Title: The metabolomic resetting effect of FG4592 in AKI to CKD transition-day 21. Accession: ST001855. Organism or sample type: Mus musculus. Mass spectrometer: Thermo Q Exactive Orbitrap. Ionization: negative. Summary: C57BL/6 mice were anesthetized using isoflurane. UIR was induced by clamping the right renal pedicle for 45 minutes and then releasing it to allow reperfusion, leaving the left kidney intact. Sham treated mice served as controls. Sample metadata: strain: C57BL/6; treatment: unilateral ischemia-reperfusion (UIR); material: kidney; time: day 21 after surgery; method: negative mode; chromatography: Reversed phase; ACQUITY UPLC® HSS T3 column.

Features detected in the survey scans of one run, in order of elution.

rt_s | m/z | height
800 | 118.925 | 2.2e5
800 | 664.421 | 1.2e5
800 | 82.952 | 1.2e5
800 | 85.998 | 1.1e5
800 | 120.895 | 8.5e4
800 | 149.999 | 8.4e4
800 | 544.103 | 8.2e4
800 | 85.173 | 5.1e4
802 | 464.315 | 4.5e5
802 | 142.923 | 4.5e5
802 | 465.128 | 4.4e5
802 | 313.239 | 4.3e5
802 | 542.105 | 3.4e5
802 | 114.933 | 3.3e5
802 | 347.011 | 3.3e5
802 | 369.241 | 2.9e5
802 | 138.889 | 2.8e5
802 | 575.052 | 2.0e5
802 | 455.028 | 1.6e5
802 | 210.077 | 1.3e5
802 | 143.921 | 1.2e5
802 | 178.025 | 1.1e5
802 | 642.363 | 1.0e5
802 | 577.050 | 9.4e4
802 | 329.092 | 9.2e4
802 | 100.924 | 8.6e4
802 | 562.225 | 6.8e4
802 | 200.949 | 6.6e4
804 | 427.201 | 6.2e5
804 | 116.919 | 5.4e5
804 | 667.534 | 5.3e5
804 | 455.192 | 3.7e5
804 | 126.018 | 3.4e5
804 | 403.127 | 3.4e5
804 | 202.965 | 2.7e5
804 | 441.102 | 1.8e5
804 | 113.925 | 1.7e5
804 | 394.263 | 1.7e5
804 | 509.101 | 1.6e5
804 | 445.191 | 1.6e5
804 | 622.374 | 1.6e5
804 | 126.904 | 1.4e5
804 | 739.396 | 1.4e5
804 | 109.932 | 1.4e5
804 | 586.328 | 1.3e5
804 | 145.922 | 1.3e5
804 | 454.196 | 1.3e5
804 | 412.193 | 1.1e5
804 | 180.841 | 1.1e5
804 | 487.090 | 1.0e5
804 | 526.116 | 9.8e4
804 | 666.537 | 9.2e4
804 | 837.550 | 8.2e4
804 | 561.306 | 7.9e4
804 | 423.243 | 7.5e4
804 | 154.946 | 7.5e4
805 | 255.233 | 5.5e5
805 | 100.932 | 4.7e5
805 | 287.166 | 3.5e5
805 | 165.074 | 1.9e5
805 | 506.326 | 1.4e5
805 | 178.843 | 1.3e5
805 | 134.886 | 9.7e4
805 | 151.050 | 8.4e4
805 | 138.959 | 8.0e4
805 | 501.057 | 7.4e4
805 | 746.508 | 6.6e4
805 | 349.008 | 3.5e4
807 | 132.922 | 3.6e5
807 | 117.918 | 1.3e5
807 | 769.550 | 8.2e4
807 | 155.045 | 8.1e4
807 | 101.932 | 7.7e4
807 | 85.173 | 4.8e4
808 | 279.233 | 3.2e5
808 | 112.998 | 3.2e5
808 | 121.003 | 2.7e5
808 | 466.124 | 2.3e5
808 | 136.897 | 2.1e5
808 | 336.255 | 2.0e5
808 | 233.155 | 1.7e5
808 | 134.889 | 1.6e5
808 | 857.677 | 1.5e5
808 | 123.007 | 1.2e5
808 | 393.017 | 1.1e5
808 | 327.218 | 1.1e5
808 | 486.094 | 8.1e4
808 | 125.899 | 7.1e4
810 | 315.254 | 4.6e5
810 | 466.296 | 3.7e5
810 | 182.074 | 2.5e5
810 | 161.912 | 2.4e5
810 | 139.928 | 2.3e5
810 | 609.215 | 2.1e5
810 | 616.363 | 1.6e5
810 | 92.672 | 1.5e5
810 | 139.014 | 1.3e5
810 | 252.956 | 7.5e4
810 | 519.177 | 7.0e4
810 | 419.051 | 6.3e4
811 | 303.200 | 4.0e5
811 | 840.578 | 8.1e4
811 | 348.012 | 7.6e4
811 | 147.019 | 5.9e4
813 | 293.213 | 2.4e5
813 | 163.060 | 2.4e5
813 | 449.175 | 1.6e5
813 | 502.303 | 1.5e5
813 | 269.034 | 1.1e5
813 | 636.350 | 1.0e5
813 | 805.576 | 7.7e4
813 | 185.081 | 7.2e4
813 | 624.353 | 7.1e4
813 | 85.173 | 6.1e4
814 | 409.236 | 4.2e5
814 | 508.341 | 2.8e5
814 | 558.334 | 2.3e5
814 | 257.212 | 1.1e5
814 | 640.293 | 1.1e5
814 | 331.268 | 1.1e5
814 | 138.055 | 8.3e4
814 | 171.138 | 7.5e4
814 | 748.571 | 6.8e4
814 | 554.347 | 6.5e4
814 | 897.606 | 4.8e4
816 | 559.306 | 7.1e5
816 | 524.337 | 6.3e5
816 | 498.264 | 2.6e5
816 | 585.353 | 1.1e5
816 | 309.208 | 9.0e4
816 | 149.987 | 8.8e4
816 | 280.237 | 7.3e4
816 | 505.179 | 6.7e4
816 | 216.013 | 6.3e4
816 | 112.003 | 5.0e4
817 | 140.985 | 2.2e5
817 | 465.057 | 1.1e5
817 | 117.074 | 1.0e5
817 | 171.102 | 9.9e4
817 | 515.124 | 9.8e4
817 | 159.938 | 6.5e4
817 | 111.007 | 6.1e4
817 | 189.041 | 5.8e4
817 | 153.867 | 5.8e4
817 | 212.999 | 5.8e4
817 | 760.515 | 5.3e4
817 | 117.054 | 4.4e4
819 | 194.082 | 4.5e5
819 | 492.319 | 3.4e5
819 | 519.261 | 2.0e5
819 | 797.333 | 1.2e5
819 | 146.023 | 1.2e5
819 | 98.023 | 9.0e4
819 | 118.040 | 7.4e4
819 | 225.113 | 5.8e4
819 | 582.379 | 5.7e4
819 | 162.055 | 5.5e4
819 | 139.050 | 4.4e4
820 | 148.042 | 4.7e5
820 | 512.300 | 3.3e5
820 | 359.296 | 2.8e5
820 | 535.305 | 1.6e5
820 | 281.249 | 9.9e4
820 | 876.574 | 8.6e4
820 | 147.044 | 8.0e4
820 | 165.066 | 7.3e4
820 | 184.061 | 6.5e4
820 | 171.019 | 5.6e4
820 | 159.102 | 4.7e4
822 | 371.066 | 3.3e5
822 | 291.200 | 2.1e5
822 | 654.400 | 1.7e5
822 | 110.006 | 1.5e5
822 | 866.466 | 7.2e4
822 | 161.035 | 5.6e4
822 | 612.353 | 4.9e4
824 | 351.185 | 4.6e5
824 | 357.123 | 2.9e5
824 | 295.228 | 2.7e5
824 | 118.003 | 2.5e5
824 | 435.252 | 8.7e4
824 | 102.026 | 5.8e4
824 | 169.061 | 4.6e4
825 | 481.333 | 2.6e5
825 | 315.197 | 2.0e5
825 | 311.118 | 1.4e5
825 | 151.997 | 1.1e5
825 | 211.061 | 8.9e4
825 | 404.130 | 7.4e4
825 | 808.551 | 6.9e4
825 | 145.998 | 6.1e4
825 | 124.014 | 3.9e4
825 | 92.955 | 3.8e4
827 | 323.223 | 5.8e5
827 | 299.259 | 2.0e5
827 | 653.163 | 1.1e5
827 | 817.581 | 9.1e4
828 | 507.104 | 6.6e5
828 | 279.197 | 5.8e5
828 | 538.316 | 2.7e5
